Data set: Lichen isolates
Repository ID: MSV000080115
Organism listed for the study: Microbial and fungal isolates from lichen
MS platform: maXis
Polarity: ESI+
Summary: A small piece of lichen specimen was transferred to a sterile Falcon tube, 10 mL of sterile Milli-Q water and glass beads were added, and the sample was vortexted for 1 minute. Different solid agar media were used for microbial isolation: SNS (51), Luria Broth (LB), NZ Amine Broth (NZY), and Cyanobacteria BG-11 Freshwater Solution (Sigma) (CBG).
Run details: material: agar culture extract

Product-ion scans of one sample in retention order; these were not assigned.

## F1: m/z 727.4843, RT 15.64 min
{123.116, 20}
{137.131, 34}
{145.050, 34}
{233.230, 22}
{251.226, 25}
{301.142, 32}
{369.264, 50}
{387.277, 100}
{388.282, 29}
{413.278, 28}
{438.725, 21}
{685.418, 25}
{685.456, 26}
{686.441, 30}

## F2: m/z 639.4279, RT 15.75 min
{123.110, 39}
{214.116, 48}
{251.136, 43}
{296.908, 39}
{347.158, 64}
{375.019, 39}
{377.322, 78}
{380.290, 46}
{413.246, 71}
{420.893, 55}
{553.290, 100}
{553.373, 45}
{594.492, 37}
{614.628, 46}

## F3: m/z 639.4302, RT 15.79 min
{84.005, 16}
{90.891, 16}
{156.071, 17}
{204.172, 17}
{279.189, 15}
{359.168, 18}
{361.774, 15}
{377.318, 100}
{411.384, 17}
{439.855, 15}
{449.356, 16}
{498.806, 18}
{565.659, 20}
{622.681, 17}

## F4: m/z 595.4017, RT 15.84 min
{169.080, 68}
{200.957, 70}
{204.201, 86}
{230.757, 71}
{244.136, 77}
{259.125, 100}
{377.307, 71}
{419.094, 77}
{510.283, 68}
{516.854, 83}
{523.262, 68}
{537.896, 74}
{573.865, 82}
{587.707, 76}

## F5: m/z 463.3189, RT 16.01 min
{167.059, 46}
{188.057, 51}
{200.811, 40}
{217.065, 52}
{218.078, 54}
{301.217, 43}
{337.153, 56}
{348.275, 57}
{361.881, 43}
{377.177, 100}
{394.328, 46}
{414.965, 44}
{453.819, 59}
{461.551, 60}

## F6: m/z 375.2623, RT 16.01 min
{119.082, 85}
{125.133, 78}
{130.085, 88}
{145.100, 68}
{195.118, 61}
{223.135, 63}
{251.173, 99}
{252.195, 72}
{285.262, 63}
{293.234, 100}
{306.891, 65}
{313.037, 63}
{327.905, 84}
{368.338, 61}

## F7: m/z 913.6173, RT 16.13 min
{151.158, 43}
{217.100, 55}
{226.948, 100}
{231.056, 62}
{362.915, 44}
{410.219, 51}
{425.988, 59}
{469.785, 45}
{480.404, 49}
{502.883, 47}
{733.015, 50}
{745.287, 56}
{858.879, 44}
{893.578, 44}

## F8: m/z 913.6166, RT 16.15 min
{158.969, 80}
{181.806, 86}
{226.951, 90}
{294.926, 88}
{339.030, 84}
{339.162, 78}
{369.271, 100}
{479.441, 80}
{531.230, 86}
{756.725, 82}
{806.378, 82}
{817.261, 84}
{850.293, 90}
{857.405, 86}

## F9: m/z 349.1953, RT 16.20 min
{96.048, 45}
{107.920, 46}
{129.999, 68}
{146.812, 47}
{165.118, 60}
{194.113, 44}
{199.069, 52}
{216.062, 100}
{217.071, 42}
{219.069, 46}
{260.890, 50}
{268.098, 41}
{307.264, 48}
{347.199, 49}

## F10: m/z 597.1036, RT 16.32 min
{161.066, 72}
{198.067, 61}
{199.167, 67}
{210.119, 86}
{226.945, 62}
{339.146, 59}
{437.227, 76}
{438.259, 89}
{481.867, 59}
{493.474, 76}
{541.068, 62}
{562.880, 62}
{591.597, 63}
{595.372, 100}

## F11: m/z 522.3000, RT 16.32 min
{149.131, 6}
{173.028, 8}
{175.140, 6}
{222.942, 7}
{251.032, 5}
{292.684, 8}
{337.272, 100}
{337.415, 8}
{338.281, 22}
{388.843, 7}
{391.082, 6}
{453.149, 6}
{519.346, 10}
{519.446, 6}

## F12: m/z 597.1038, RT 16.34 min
{90.913, 75}
{203.130, 71}
{209.119, 71}
{226.953, 71}
{258.936, 81}
{306.898, 82}
{310.206, 82}
{319.116, 68}
{369.223, 100}
{380.267, 82}
{507.379, 74}
{559.142, 76}
{563.863, 66}
{582.498, 66}
